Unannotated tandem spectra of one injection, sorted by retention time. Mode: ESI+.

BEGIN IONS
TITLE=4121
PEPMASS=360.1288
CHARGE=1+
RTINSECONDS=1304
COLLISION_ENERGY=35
189.071 100
231.004 84
306.988 73
248.128 72
288.941 68
266.018 61
324.980 60
203.101 53
126.920 45
161.066 45
249.018 26
230.208 21
185.083 19
105.065 15
145.000 12
212.173 3
207.026 3
171.001 2
END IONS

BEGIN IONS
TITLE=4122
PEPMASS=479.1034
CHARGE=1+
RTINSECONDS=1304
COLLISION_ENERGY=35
461.055 100
443.005 31
231.154 6
339.019 5
356.962 4
273.137 2
END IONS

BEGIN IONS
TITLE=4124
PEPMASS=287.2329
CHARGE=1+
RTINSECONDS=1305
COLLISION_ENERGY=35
241.235 100
200.124 61
132.118 50
86.063 40
182.121 39
130.028 17
270.166 14
228.157 14
201.165 7
183.170 4
186.225 4
133.156 3
112.119 3
229.170 2
168.097 2
END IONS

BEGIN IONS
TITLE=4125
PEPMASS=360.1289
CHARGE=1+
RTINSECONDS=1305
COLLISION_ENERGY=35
189.134 100
230.978 62
248.032 62
307.014 61
324.964 58
288.958 57
265.995 52
203.024 46
127.097 40
161.054 39
248.990 30
105.009 14
185.013 13
144.995 10
212.129 4
108.130 3
133.105 2
221.148 2
159.099 2
END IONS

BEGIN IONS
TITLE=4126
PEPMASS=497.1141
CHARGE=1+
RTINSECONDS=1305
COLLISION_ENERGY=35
478.930 100
460.992 36
478.282 16
442.961 7
356.988 4
338.969 3
231.097 3
273.085 2
END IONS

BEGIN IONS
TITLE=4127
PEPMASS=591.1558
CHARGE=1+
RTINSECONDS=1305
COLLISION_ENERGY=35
573.264 100
454.268 25
572.473 20
480.254 17
571.275 17
412.213 16
582.090 14
545.249 9
547.458 9
555.248 8
323.205 8
563.351 7
574.316 7
453.299 7
429.219 6
469.948 6
333.035 6
462.149 5
325.293 5
559.035 5
410.166 4
552.846 4
584.301 4
529.284 4
221.196 4
452.243 3
313.239 3
449.812 3
400.104 3
531.214 3
467.208 3
501.406 3
343.166 3
461.188 3
330.899 3
309.251 3
END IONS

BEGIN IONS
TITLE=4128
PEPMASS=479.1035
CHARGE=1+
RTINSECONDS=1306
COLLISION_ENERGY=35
461.036 100
443.033 32
230.968 9
339.129 4
273.116 3
357.072 3
213.095 2
END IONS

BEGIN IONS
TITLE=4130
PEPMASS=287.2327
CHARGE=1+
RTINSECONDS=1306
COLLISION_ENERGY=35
241.286 100
200.034 72
132.142 69
182.177 59
86.070 49
270.199 45
129.986 26
242.207 22
228.188 17
201.098 16
126.007 10
183.205 7
111.982 5
87.088 4
133.154 4
141.116 4
97.113 3
229.239 3
252.086 3
END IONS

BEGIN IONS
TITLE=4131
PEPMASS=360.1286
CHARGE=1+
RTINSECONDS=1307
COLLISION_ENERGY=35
189.014 100
230.967 69
248.089 69
307.157 61
289.100 61
266.055 58
324.902 56
203.081 47
127.049 42
161.167 41
249.004 26
230.245 23
105.098 16
185.130 16
145.083 14
212.073 4
342.095 4
108.108 3
173.167 3
171.025 3
206.926 2
END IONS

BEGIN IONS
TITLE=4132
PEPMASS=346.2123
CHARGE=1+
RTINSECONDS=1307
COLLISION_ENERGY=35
259.184 100
231.058 75
159.040 54
188.165 35
241.108 30
185.137 27
187.098 24
132.107 20
205.077 16
242.237 16
130.093 11
287.194 8
300.190 4
199.154 4
170.158 4
194.982 4
213.261 4
146.113 3
269.138 3
109.962 3
215.178 3
270.305 2
END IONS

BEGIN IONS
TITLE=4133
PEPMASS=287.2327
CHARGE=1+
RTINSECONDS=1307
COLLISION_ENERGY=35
270.115 100
242.222 49
201.158 20
132.157 13
141.114 12
86.111 12
130.043 11
183.165 11
133.133 10
252.122 10
87.112 7
200.056 5
148.137 5
182.230 5
229.261 4
131.065 3
126.089 3
228.158 2
END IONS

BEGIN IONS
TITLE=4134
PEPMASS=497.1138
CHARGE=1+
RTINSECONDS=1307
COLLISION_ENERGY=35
478.940 100
460.987 28
478.283 10
316.065 8
442.983 6
299.173 6
230.887 3
356.904 3
477.495 3
488.205 3
366.187 3
476.413 2
453.317 2
END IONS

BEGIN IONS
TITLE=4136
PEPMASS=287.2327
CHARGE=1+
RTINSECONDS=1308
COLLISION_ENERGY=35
270.117 100
241.209 86
200.103 84
132.089 78
86.062 63
182.161 44
242.228 41
130.058 28
228.216 24
126.163 11
201.140 8
141.124 7
252.130 6
148.138 6
139.993 3
131.035 3
133.008 2
87.050 2
163.031 2
112.105 2
END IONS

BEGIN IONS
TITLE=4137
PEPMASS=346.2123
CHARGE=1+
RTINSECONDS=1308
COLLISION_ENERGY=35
259.230 100
231.118 68
159.100 52
188.207 34
185.156 32
241.159 29
187.014 26
205.126 21
132.133 16
242.214 14
130.120 14
300.205 9
287.216 8
269.257 4
270.301 3
199.207 3
118.128 3
195.075 3
170.053 3
203.211 3
110.102 3
146.125 2
169.082 2
END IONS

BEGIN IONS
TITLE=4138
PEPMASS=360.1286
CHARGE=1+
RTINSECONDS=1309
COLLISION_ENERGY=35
189.071 100
306.901 64
231.116 61
288.966 59
248.065 56
266.017 55
324.895 53
203.186 46
127.032 42
161.099 39
248.971 32
105.039 17
185.125 16
144.997 14
212.005 4
108.123 3
342.010 2
END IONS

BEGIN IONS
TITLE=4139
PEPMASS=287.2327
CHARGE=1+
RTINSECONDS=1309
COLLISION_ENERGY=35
270.080 100
242.194 40
252.166 14
201.101 13
140.983 12
130.038 10
183.154 10
132.051 9
86.087 7
133.127 7
200.070 4
148.129 4
229.262 3
182.148 3
123.132 2
END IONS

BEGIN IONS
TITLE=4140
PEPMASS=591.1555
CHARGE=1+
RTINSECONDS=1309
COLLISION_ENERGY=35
573.269 100
454.268 45
572.291 30
571.322 14
563.382 14
412.249 13
547.332 12
581.693 12
582.510 12
453.319 11
555.206 11
333.093 11
452.178 11
303.206 8
470.222 8
545.157 8
576.110 7
562.239 7
469.534 7
561.587 6
546.214 6
543.147 6
436.173 6
577.363 5
341.422 5
480.151 5
578.180 5
438.220 4
428.156 4
400.184 4
530.512 4
569.649 4
543.989 4
427.260 4
554.143 4
325.349 4
END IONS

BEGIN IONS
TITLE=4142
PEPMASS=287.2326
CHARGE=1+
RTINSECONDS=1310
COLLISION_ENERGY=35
270.035 100
200.107 93
241.259 89
132.046 87
86.080 75
242.288 55
182.117 54
130.136 41
228.206 28
252.260 14
183.185 13
141.099 13
126.019 13
148.156 8
201.141 8
133.113 6
112.139 3
123.150 2
163.069 2
159.103 2
END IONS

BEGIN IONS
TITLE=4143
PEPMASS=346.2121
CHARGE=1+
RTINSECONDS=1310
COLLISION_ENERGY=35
259.164 100
231.099 77
159.177 55
188.192 39
185.129 34
187.149 30
241.086 28
205.142 21
132.135 18
242.147 17
130.081 12
287.204 9
300.106 7
199.251 6
170.060 5
270.219 5
269.218 5
146.005 4
195.088 3
118.131 3
110.076 3
203.036 2
198.136 2
186.159 2
215.163 2
END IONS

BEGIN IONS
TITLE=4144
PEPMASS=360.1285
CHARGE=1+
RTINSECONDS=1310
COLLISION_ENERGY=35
189.049 100
306.917 75
248.069 68
288.988 66
324.957 63
266.029 59
231.155 54
203.114 49
127.049 48
161.128 38
249.022 26
104.953 17
185.098 16
144.894 12
212.214 4
170.964 4
END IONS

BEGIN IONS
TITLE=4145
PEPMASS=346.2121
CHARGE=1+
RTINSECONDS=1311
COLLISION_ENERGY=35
259.157 100
260.249 78
231.154 77
188.112 66
159.125 63
232.158 49
242.195 39
185.095 35
241.140 29
187.119 26
160.205 26
189.140 23
132.072 22
186.142 19
205.118 17
130.072 17
243.180 13
206.158 11
287.257 11
199.130 8
288.174 8
195.131 7
133.125 6
270.198 6
131.071 6
300.212 6
301.260 5
269.176 5
170.087 4
203.033 4
146.110 4
118.147 4
224.053 3
169.107 3
200.192 3
213.069 3
END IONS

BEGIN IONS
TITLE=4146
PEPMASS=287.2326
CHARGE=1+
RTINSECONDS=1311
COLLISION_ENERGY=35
270.129 100
242.192 35
141.113 12
201.155 12
252.128 12
130.054 8
132.177 8
183.192 8
148.034 5
86.058 5
200.127 4
87.072 4
229.112 3
123.091 3
131.032 2
182.147 2
END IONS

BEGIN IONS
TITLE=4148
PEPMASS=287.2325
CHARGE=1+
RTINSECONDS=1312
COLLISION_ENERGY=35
270.153 100
132.101 82
200.089 79
241.262 76
182.158 50
86.104 45
242.155 43
130.119 39
228.201 21
141.156 12
252.216 12
148.186 9
183.184 8
126.128 8
123.071 5
167.913 5
133.143 4
210.122 3
97.059 3
180.830 2
268.928 2
99.076 2
END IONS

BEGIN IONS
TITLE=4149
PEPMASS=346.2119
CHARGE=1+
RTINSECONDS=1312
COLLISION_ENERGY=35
259.248 100
231.142 76
159.094 59
188.099 38
241.173 31
185.017 26
187.118 23
132.050 16
242.227 15
205.137 15
287.202 13
130.134 11
300.302 5
199.148 5
269.165 4
169.076 4
195.044 3
170.050 3
215.182 3
196.246 3
146.176 3
182.099 2
186.098 2
END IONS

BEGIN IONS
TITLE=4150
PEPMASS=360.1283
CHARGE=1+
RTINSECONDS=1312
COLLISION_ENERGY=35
189.038 100
230.958 71
288.948 65
266.063 59
307.067 59
324.897 58
248.048 55
203.109 47
127.014 42
161.127 37
248.939 29
230.280 24
105.078 15
185.062 13
145.030 11
108.126 4
212.151 3
171.052 2
220.973 2
END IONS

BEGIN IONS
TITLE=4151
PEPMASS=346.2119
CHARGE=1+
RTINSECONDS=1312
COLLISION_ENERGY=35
260.162 100
259.143 63
231.053 61
188.083 48
159.061 47
232.079 45
242.142 31
160.150 30
185.064 27
189.154 24
187.135 23
241.109 22
205.183 15
186.125 14
130.098 12
243.160 12
206.162 11
133.071 9
288.230 9
287.228 8
301.193 8
170.134 7
329.055 5
199.186 5
118.027 4
200.245 4
196.082 3
271.147 3
213.080 3
169.087 3
270.158 2
171.092 2
197.107 2
183.153 2
300.096 2
195.035 2
END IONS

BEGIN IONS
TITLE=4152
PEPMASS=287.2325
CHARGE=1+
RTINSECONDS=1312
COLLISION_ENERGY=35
270.126 100
242.218 31
252.018 12
141.102 12
130.082 8
201.176 7
148.052 7
183.152 6
132.088 6
85.991 4
200.152 4
182.081 3
87.094 3
131.163 2
123.002 2
229.238 2
END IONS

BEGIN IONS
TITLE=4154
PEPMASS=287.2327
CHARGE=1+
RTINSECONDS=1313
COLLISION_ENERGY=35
270.232 100
241.232 62
132.101 59
200.068 59
86.017 41
182.169 36
242.220 33
130.029 28
252.117 10
228.125 9
148.070 8
126.123 7
141.014 7
201.132 6
183.143 6
269.169 5
112.040 4
267.979 4
210.031 3
133.148 3
123.145 2
140.136 2
END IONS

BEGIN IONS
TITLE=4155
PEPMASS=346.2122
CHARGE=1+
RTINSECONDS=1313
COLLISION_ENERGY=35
259.216 100
231.171 69
159.199 48
188.192 38
185.059 30
187.097 21
241.134 20
132.026 18
205.071 17
242.139 14
130.006 11
287.132 10
300.303 6
195.075 4
199.139 3
146.031 3
269.095 3
118.101 3
170.152 3
270.066 2
203.183 2
214.948 2
196.160 2
END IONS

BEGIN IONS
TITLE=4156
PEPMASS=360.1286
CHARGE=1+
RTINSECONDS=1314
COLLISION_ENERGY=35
189.043 100
231.072 83
307.084 72
288.953 70
248.096 68
324.898 68
266.028 66
203.154 55
126.967 51
161.061 47
249.016 33
230.264 24
105.048 18
185.055 17
145.037 14
350.988 6
342.171 6
306.314 5
108.038 4
212.088 4
207.061 3
213.057 3
171.073 3
END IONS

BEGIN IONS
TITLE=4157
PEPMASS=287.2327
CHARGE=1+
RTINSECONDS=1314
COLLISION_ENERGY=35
270.096 100
242.208 33
252.108 10
141.097 8
201.236 8
130.115 6
132.089 5
148.149 5
183.217 5
133.139 4
86.071 4
200.156 4
229.178 3
123.091 3
END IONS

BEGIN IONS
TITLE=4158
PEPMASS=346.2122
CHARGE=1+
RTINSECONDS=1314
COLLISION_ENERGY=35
259.206 100
231.069 66
159.116 56
188.070 51
260.201 49
185.067 32
232.089 32
241.158 27
242.151 26
187.116 25
205.064 23
160.156 20
132.107 18
189.126 15
130.061 12
186.179 12
243.153 10
287.076 9
329.195 9
206.119 8
288.189 6
133.139 5
300.333 5
270.234 4
199.159 4
301.166 4
269.234 4
118.007 4
196.119 3
131.067 3
170.186 3
195.054 3
303.251 3
215.229 2
337.944 2
182.134 2
END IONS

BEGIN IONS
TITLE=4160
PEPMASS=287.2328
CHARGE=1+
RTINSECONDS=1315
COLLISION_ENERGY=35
270.223 100
200.118 82
241.238 72
132.045 68
86.102 52
182.108 48
242.298 42
130.036 33
228.131 16
252.154 13
201.134 11
126.052 10
141.147 10
148.122 9
133.044 6
140.131 4
268.251 4
229.280 3
210.199 3
99.119 3
157.987 3
97.016 2
123.032 2
END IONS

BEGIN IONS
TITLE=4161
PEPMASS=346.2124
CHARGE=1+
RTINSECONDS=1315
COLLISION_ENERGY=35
259.163 100
231.044 67
159.159 51
188.048 39
241.126 31
185.009 30
187.063 23
132.071 15
205.122 14
130.124 13
242.108 12
287.234 10
300.219 8
199.095 5
269.234 4
146.185 4
270.166 3
328.222 3
169.138 3
195.140 3
118.150 3
109.936 3
196.201 3
170.136 2
203.194 2
215.234 2
144.146 2
END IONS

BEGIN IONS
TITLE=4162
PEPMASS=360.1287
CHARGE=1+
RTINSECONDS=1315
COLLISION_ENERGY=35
189.012 100
230.960 86
306.931 78
266.040 67
248.026 65
289.022 61
203.104 55
127.023 50
325.034 50
161.146 43
249.034 34
104.991 19
185.132 17
230.187 17
145.038 11
342.176 6
212.059 4
108.105 3
206.989 3
221.052 3
171.070 2
133.148 2
END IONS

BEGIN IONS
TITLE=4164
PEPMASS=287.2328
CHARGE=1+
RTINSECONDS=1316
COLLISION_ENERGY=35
270.172 100
242.106 32
252.182 11
201.183 9
141.080 8
132.094 7
130.079 5
148.139 4
86.032 4
229.205 4
200.256 4
133.081 3
87.101 2
123.158 2
END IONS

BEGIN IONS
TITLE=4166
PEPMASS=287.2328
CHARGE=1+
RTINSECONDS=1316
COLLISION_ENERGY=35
270.163 100
200.148 60
132.136 57
241.281 45
182.154 40
130.141 23
228.161 17
242.189 15
269.187 11
126.105 8
141.181 6
252.062 6
148.142 6
268.077 3
183.195 3
271.029 2
209.910 2
87.063 2
240.084 2
END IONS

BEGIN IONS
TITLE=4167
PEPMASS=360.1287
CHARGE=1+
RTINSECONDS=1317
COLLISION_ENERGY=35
189.142 100
230.812 97
324.889 66
248.141 63
265.999 62
288.986 61
307.169 53
203.214 49
127.052 45
161.073 44
249.023 25
185.125 15
105.021 14
145.102 13
342.163 11
351.007 4
171.037 3
107.998 3
206.978 3
212.183 3
END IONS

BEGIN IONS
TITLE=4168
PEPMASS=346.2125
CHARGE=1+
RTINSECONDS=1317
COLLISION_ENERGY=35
259.149 100
231.163 70
159.037 48
188.165 39
185.102 29
241.123 29
187.156 27
132.046 21
205.119 17
242.211 14
287.221 12
130.040 11
300.233 10
199.104 6
328.119 4
118.085 4
181.877 3
110.122 3
269.256 3
146.151 3
336.754 3
170.220 3
215.198 3
195.077 2
310.266 2
END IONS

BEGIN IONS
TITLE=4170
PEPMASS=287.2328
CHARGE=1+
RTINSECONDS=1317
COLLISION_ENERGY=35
270.122 100
242.197 25
201.166 10
252.040 7
141.051 6
132.095 6
130.026 5
86.038 4
148.058 4
133.095 4
200.021 3
229.251 2
END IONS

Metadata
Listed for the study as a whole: Physcomitrium patens, blank sample
Acquired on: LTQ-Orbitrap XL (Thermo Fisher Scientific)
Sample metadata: organism: Physcomitrium patens; tissue: gametophore; treatment: 18O treatment; strain: Gransden
Study: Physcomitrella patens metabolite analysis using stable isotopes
